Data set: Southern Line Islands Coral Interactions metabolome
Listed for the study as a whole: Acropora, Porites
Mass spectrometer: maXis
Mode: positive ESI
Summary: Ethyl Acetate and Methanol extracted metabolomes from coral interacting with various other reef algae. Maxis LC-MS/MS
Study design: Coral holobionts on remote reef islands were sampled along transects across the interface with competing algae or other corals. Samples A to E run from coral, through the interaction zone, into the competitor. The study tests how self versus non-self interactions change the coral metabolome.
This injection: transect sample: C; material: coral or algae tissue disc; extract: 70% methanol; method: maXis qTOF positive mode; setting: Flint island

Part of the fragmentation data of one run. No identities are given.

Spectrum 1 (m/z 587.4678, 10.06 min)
Ion m/z	RelativeIntensity
585.481	1.000
584.390	0.306
585.571	0.283
585.368	0.256
226.955	0.248
499.432	0.244
158.970	0.221
279.154	0.221
517.351	0.198
425.261	0.190

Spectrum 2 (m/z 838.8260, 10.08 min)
Ion m/z	RelativeIntensity
430.914	1.000
226.952	0.848
362.924	0.668
305.177	0.318
367.133	0.309
200.950	0.278
442.223	0.256
172.190	0.224
193.114	0.224
364.346	0.224

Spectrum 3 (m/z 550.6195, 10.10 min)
Ion m/z	RelativeIntensity
550.625	1.000
535.538	0.128
534.570	0.120
254.284	0.115
481.260	0.112
547.347	0.110
226.949	0.109
353.323	0.097
548.543	0.094
375.339	0.092

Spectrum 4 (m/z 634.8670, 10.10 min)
Ion m/z	RelativeIntensity
226.951	1.000
158.964	0.606
632.527	0.324
309.171	0.235
631.565	0.194
307.246	0.183
631.603	0.177
227.957	0.169
461.269	0.166
359.221	0.163

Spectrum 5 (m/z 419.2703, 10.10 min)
Ion m/z	RelativeIntensity
419.270	1.000
417.246	0.560
417.301	0.383
333.296	0.309
135.087	0.297
186.066	0.297
215.101	0.286
207.137	0.274
180.074	0.269
158.972	0.257

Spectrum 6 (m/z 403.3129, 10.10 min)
Ion m/z	RelativeIntensity
150.092	1.000
403.315	0.350
132.081	0.272
345.232	0.199
401.300	0.181
163.155	0.172
97.899	0.154
103.055	0.148
335.148	0.148
348.219	0.145

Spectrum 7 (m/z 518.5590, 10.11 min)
Ion m/z	RelativeIntensity
518.565	1.000
515.438	0.271
516.551	0.266
516.441	0.258
235.122	0.228
455.391	0.217
270.310	0.189
107.967	0.187
516.366	0.184
158.963	0.171

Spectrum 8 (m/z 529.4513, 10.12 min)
Ion m/z	RelativeIntensity
529.459	1.000
527.442	0.296
158.966	0.075
471.408	0.072
329.160	0.070
135.001	0.065
325.053	0.061
167.137	0.059
123.040	0.054
417.306	0.054

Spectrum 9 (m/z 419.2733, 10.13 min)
Ion m/z	RelativeIntensity
419.279	1.000
417.352	0.584
417.268	0.530
359.255	0.432
275.172	0.333
131.012	0.317
229.115	0.295
165.164	0.290
319.194	0.284
311.191	0.279

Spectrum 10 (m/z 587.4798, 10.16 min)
Ion m/z	RelativeIntensity
585.484	1.000
531.379	0.458
585.557	0.299
584.268	0.294
277.176	0.290
257.245	0.285
499.479	0.262
245.081	0.252
585.867	0.248
345.281	0.234

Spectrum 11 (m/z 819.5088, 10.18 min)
Ion m/z	RelativeIntensity
494.568	1.000
480.557	0.749
495.567	0.531
817.579	0.479
481.558	0.294
651.880	0.275
273.695	0.270
233.179	0.256
406.979	0.256
816.554	0.242

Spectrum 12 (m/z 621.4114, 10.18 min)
Ion m/z	RelativeIntensity
621.415	1.000
226.954	0.365
352.900	0.270
325.164	0.209
619.380	0.193
495.574	0.190
216.927	0.178
569.530	0.172
409.275	0.169
553.325	0.160

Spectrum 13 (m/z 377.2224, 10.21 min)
Ion m/z	RelativeIntensity
375.243	1.000
359.253	0.539
106.950	0.504
164.996	0.409
276.164	0.409
310.322	0.409
121.064	0.383
334.349	0.365
375.168	0.356
291.161	0.348

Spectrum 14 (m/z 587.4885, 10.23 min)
Ion m/z	RelativeIntensity
585.479	1.000
585.379	0.540
499.492	0.527
527.452	0.455
519.324	0.400
583.895	0.388
317.254	0.376
516.398	0.376
431.371	0.346
584.482	0.346

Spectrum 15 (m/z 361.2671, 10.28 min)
Ion m/z	RelativeIntensity
158.964	1.000
128.058	0.534
109.102	0.505
235.121	0.485
271.144	0.476
167.106	0.466
226.950	0.447
358.372	0.447
154.870	0.437
313.199	0.427

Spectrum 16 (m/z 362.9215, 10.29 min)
Ion m/z	RelativeIntensity
361.271	1.000
158.964	0.810
361.197	0.584
361.226	0.401
226.951	0.351
233.111	0.258
223.089	0.247
293.172	0.247
123.124	0.215
200.820	0.204

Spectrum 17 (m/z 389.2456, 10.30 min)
Ion m/z	RelativeIntensity
389.245	1.000
387.239	0.096
329.248	0.085
333.313	0.081
147.045	0.080
374.232	0.080
132.985	0.073
178.988	0.073
184.889	0.073
299.876	0.071

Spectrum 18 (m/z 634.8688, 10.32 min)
Ion m/z	RelativeIntensity
226.951	1.000
158.962	0.322
495.573	0.131
633.355	0.084
571.505	0.082
569.329	0.079
531.474	0.078
227.953	0.077
459.417	0.077
173.019	0.075

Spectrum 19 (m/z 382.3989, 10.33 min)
Ion m/z	RelativeIntensity
158.154	1.000
109.100	0.131
159.155	0.112
93.076	0.101
139.156	0.099
317.178	0.098
133.096	0.093
344.221	0.091
172.172	0.087
259.145	0.087

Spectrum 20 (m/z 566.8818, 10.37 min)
Ion m/z	RelativeIntensity
226.952	1.000
158.964	0.151
565.340	0.148
563.369	0.125
564.365	0.099
510.548	0.097
282.313	0.091
325.163	0.070
368.909	0.070
520.577	0.070

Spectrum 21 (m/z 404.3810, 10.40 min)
Ion m/z	RelativeIntensity
402.409	1.000
349.201	0.458
347.255	0.440
237.113	0.398
263.149	0.392
402.296	0.362
235.138	0.313
139.076	0.307
230.080	0.307
331.207	0.307

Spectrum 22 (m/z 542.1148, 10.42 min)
Ion m/z	RelativeIntensity
542.123	1.000
539.587	0.639
538.587	0.509
539.454	0.343
200.952	0.329
540.598	0.310
365.198	0.296
527.448	0.292
158.962	0.264
193.036	0.236

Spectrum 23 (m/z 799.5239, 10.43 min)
Ion m/z	RelativeIntensity
494.562	1.000
799.531	0.885
495.556	0.834
325.066	0.619
362.929	0.561
797.518	0.554
430.911	0.547
226.954	0.525
795.527	0.489
529.454	0.482

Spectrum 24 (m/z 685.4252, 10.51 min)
Ion m/z	RelativeIntensity
685.434	1.000
226.950	0.275
683.439	0.216
235.132	0.211
682.599	0.189
683.592	0.172
494.562	0.160
683.558	0.157
229.773	0.152
167.143	0.133

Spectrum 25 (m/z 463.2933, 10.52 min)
Ion m/z	RelativeIntensity
461.361	1.000
461.325	0.669
461.410	0.645
193.084	0.597
181.088	0.492
443.364	0.476
335.193	0.468
242.282	0.459
191.081	0.419
223.133	0.419

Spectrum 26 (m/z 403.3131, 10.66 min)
Ion m/z	RelativeIntensity
347.265	1.000
193.097	0.703
344.186	0.679
293.128	0.607
400.331	0.607
147.077	0.584
212.128	0.560
249.112	0.548
335.148	0.548
273.171	0.536

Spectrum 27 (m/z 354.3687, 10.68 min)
Ion m/z	RelativeIntensity
354.373	1.000
336.357	0.346
336.386	0.313
345.865	0.295
289.172	0.221
223.090	0.207
284.292	0.207
98.095	0.198
109.067	0.194
133.105	0.194

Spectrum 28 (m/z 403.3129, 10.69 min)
Ion m/z	RelativeIntensity
401.260	1.000
317.214	0.955
307.207	0.879
335.192	0.864
307.148	0.818
181.830	0.758
229.096	0.758
275.204	0.758
253.067	0.743
275.171	0.728

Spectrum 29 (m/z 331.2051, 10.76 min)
Ion m/z	RelativeIntensity
150.137	1.000
118.065	0.926
329.248	0.908
140.072	0.889
329.197	0.889
229.101	0.759
232.129	0.759
301.176	0.759
227.153	0.722
222.251	0.704

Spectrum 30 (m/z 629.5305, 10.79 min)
Ion m/z	RelativeIntensity
627.533	1.000
226.951	0.773
558.480	0.476
559.487	0.433
627.489	0.362
627.611	0.362
207.105	0.292
345.277	0.287
293.142	0.276
423.255	0.276

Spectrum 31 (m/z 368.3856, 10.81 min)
Ion m/z	RelativeIntensity
368.387	1.000
270.284	0.404
257.269	0.377
197.117	0.371
311.122	0.358
366.186	0.338
119.083	0.331
140.148	0.324
351.378	0.318
116.113	0.305

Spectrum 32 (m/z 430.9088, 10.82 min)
Ion m/z	RelativeIntensity
158.965	1.000
429.293	0.327
429.335	0.306
331.062	0.250
281.130	0.234
415.275	0.230
268.037	0.218
198.094	0.214
90.979	0.210
261.138	0.202

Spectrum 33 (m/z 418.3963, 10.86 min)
Ion m/z	RelativeIntensity
293.142	1.000
223.096	0.959
349.230	0.917
305.939	0.750
319.236	0.709
351.208	0.667
172.117	0.653
221.115	0.653
121.064	0.639
123.045	0.639

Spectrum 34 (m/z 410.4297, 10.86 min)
Ion m/z	RelativeIntensity
158.157	1.000
121.101	0.628
123.126	0.628
408.232	0.628
281.213	0.581
177.087	0.570
308.230	0.570
221.120	0.546
283.337	0.511
347.280	0.511

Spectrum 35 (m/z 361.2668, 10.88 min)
Ion m/z	RelativeIntensity
158.966	1.000
289.184	0.906
305.137	0.868
317.760	0.868
261.149	0.830
107.044	0.811
117.027	0.755
292.126	0.755
359.264	0.755
234.117	0.736

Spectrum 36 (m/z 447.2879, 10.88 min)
Ion m/z	RelativeIntensity
447.292	1.000
445.280	0.194
445.245	0.167
445.365	0.140
377.268	0.108
347.222	0.096
121.104	0.093
158.965	0.086
389.163	0.084
399.235	0.083

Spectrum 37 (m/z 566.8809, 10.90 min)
Ion m/z	RelativeIntensity
226.954	1.000
564.377	0.448
563.374	0.404
158.963	0.373
464.518	0.212
282.317	0.210
254.144	0.205
284.290	0.179
564.646	0.174
123.130	0.166

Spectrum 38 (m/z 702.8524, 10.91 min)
Ion m/z	RelativeIntensity
226.953	1.000
362.929	0.495
700.561	0.294
699.581	0.159
294.939	0.155
700.597	0.151
158.966	0.147
430.921	0.145
494.562	0.134
700.411	0.124

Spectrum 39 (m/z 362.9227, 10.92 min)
Ion m/z	RelativeIntensity
158.965	1.000
361.275	0.893
361.232	0.731
226.951	0.204
193.083	0.183
305.212	0.141
303.159	0.132
345.206	0.130
305.174	0.122
265.140	0.118

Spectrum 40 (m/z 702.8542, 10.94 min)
Ion m/z	RelativeIntensity
226.952	1.000
362.925	0.362
294.943	0.118
430.917	0.110
699.612	0.094
699.571	0.091
158.966	0.090
700.607	0.076
700.567	0.073
228.958	0.069

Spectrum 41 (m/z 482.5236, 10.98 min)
Ion m/z	RelativeIntensity
482.529	1.000
480.552	0.932
256.263	0.192
464.521	0.179
258.278	0.153
241.253	0.142
352.396	0.142
409.227	0.137
319.116	0.134
422.245	0.134

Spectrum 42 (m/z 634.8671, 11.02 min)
Ion m/z	RelativeIntensity
226.952	1.000
362.926	0.572
430.912	0.521
632.532	0.302
294.942	0.248
631.538	0.224
632.305	0.194
632.389	0.189
341.868	0.175
158.962	0.156

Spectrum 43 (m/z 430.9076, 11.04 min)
Ion m/z	RelativeIntensity
158.964	1.000
429.263	0.628
226.947	0.585
429.191	0.372
191.073	0.323
177.080	0.317
371.219	0.317
270.739	0.311
123.080	0.299
263.172	0.299

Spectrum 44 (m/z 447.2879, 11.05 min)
Ion m/z	RelativeIntensity
445.363	1.000
445.326	0.381
295.185	0.325
445.277	0.299
429.299	0.228
444.380	0.213
285.156	0.202
145.110	0.194
152.075	0.194
178.993	0.190

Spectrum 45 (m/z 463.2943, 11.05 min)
Ion m/z	RelativeIntensity
461.303	1.000
226.954	0.928
461.350	0.840
165.089	0.704
443.329	0.600
461.394	0.488
461.786	0.440
389.245	0.424
173.103	0.400
281.167	0.400

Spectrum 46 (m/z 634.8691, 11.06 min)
Ion m/z	RelativeIntensity
226.952	1.000
158.965	0.182
362.930	0.099
632.546	0.097
181.080	0.092
631.535	0.084
633.114	0.084
237.104	0.081
294.943	0.070
632.106	0.068

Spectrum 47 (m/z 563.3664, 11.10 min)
Ion m/z	RelativeIntensity
226.954	1.000
282.317	0.158
158.965	0.154
284.297	0.148
561.370	0.136
561.330	0.126
123.117	0.109
561.433	0.106
237.153	0.105
520.565	0.096

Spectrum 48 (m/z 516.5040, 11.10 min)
Ion m/z	RelativeIntensity
516.509	1.000
514.539	0.712
457.404	0.576
90.982	0.561
473.363	0.530
226.956	0.523
270.316	0.500
451.342	0.462
263.195	0.447
419.247	0.447

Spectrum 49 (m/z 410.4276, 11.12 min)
Ion m/z	RelativeIntensity
186.187	1.000
280.174	0.677
151.073	0.573
169.133	0.510
346.196	0.510
371.174	0.500
158.158	0.490
193.096	0.490
147.068	0.479
263.163	0.458

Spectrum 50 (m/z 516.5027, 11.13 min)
Ion m/z	RelativeIntensity
107.969	1.000
415.391	0.638
473.375	0.621
158.963	0.586
165.056	0.543
516.503	0.534
513.424	0.508
301.145	0.466
327.048	0.466
299.097	0.457

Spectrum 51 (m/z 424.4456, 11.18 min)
Ion m/z	RelativeIntensity
172.178	1.000
422.447	0.673
252.168	0.478
165.091	0.469
297.283	0.452
309.174	0.452
125.099	0.434
214.266	0.434
119.089	0.399
405.253	0.399

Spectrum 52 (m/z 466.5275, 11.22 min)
Ion m/z	RelativeIntensity
463.305	1.000
293.174	0.670
365.203	0.635
105.074	0.612
464.295	0.612
125.106	0.541
305.151	0.541
424.454	0.541
127.130	0.530
109.103	0.517

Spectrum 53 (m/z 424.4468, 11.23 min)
Ion m/z	RelativeIntensity
424.452	1.000
123.041	0.121
228.231	0.121
200.198	0.107
422.434	0.090
181.089	0.071
125.100	0.063
335.240	0.063
360.279	0.063
135.115	0.060

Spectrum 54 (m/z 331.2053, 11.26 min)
Ion m/z	RelativeIntensity
331.210	1.000
264.136	0.245
126.957	0.240
261.139	0.210
215.134	0.193
263.128	0.193
105.070	0.189
329.067	0.185
93.072	0.180
171.121	0.176

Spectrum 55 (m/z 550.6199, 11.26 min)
Ion m/z	RelativeIntensity
550.626	1.000
254.283	0.189
277.104	0.121
282.318	0.099
206.199	0.092
277.172	0.081
123.043	0.080
548.581	0.077
548.617	0.076
342.226	0.073

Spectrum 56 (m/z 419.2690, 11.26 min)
Ion m/z	RelativeIntensity
419.275	1.000
416.426	0.553
417.252	0.377
417.428	0.377
417.288	0.311
333.148	0.222
361.240	0.214
132.981	0.191
141.055	0.187
177.088	0.187

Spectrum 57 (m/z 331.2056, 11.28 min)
Ion m/z	RelativeIntensity
331.208	1.000
123.043	0.156
109.098	0.150
123.087	0.132
159.115	0.132
203.109	0.132
269.192	0.132
302.817	0.129
288.138	0.126
317.167	0.126

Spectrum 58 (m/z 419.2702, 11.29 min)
Ion m/z	RelativeIntensity
419.276	1.000
417.292	0.768
416.427	0.541
417.430	0.396
158.965	0.372
403.269	0.309
417.233	0.295
417.239	0.295
303.726	0.266
194.086	0.251

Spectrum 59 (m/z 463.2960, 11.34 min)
Ion m/z	RelativeIntensity
461.354	1.000
461.324	0.798
443.357	0.715
189.078	0.647
461.335	0.614
461.255	0.589
374.360	0.471
188.075	0.462
361.243	0.437
349.339	0.429

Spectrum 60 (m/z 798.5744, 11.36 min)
Ion m/z	RelativeIntensity
522.596	1.000
798.578	0.741
226.956	0.466
795.500	0.389
136.112	0.356
795.660	0.267
487.309	0.255
796.718	0.255
795.542	0.235
796.626	0.223
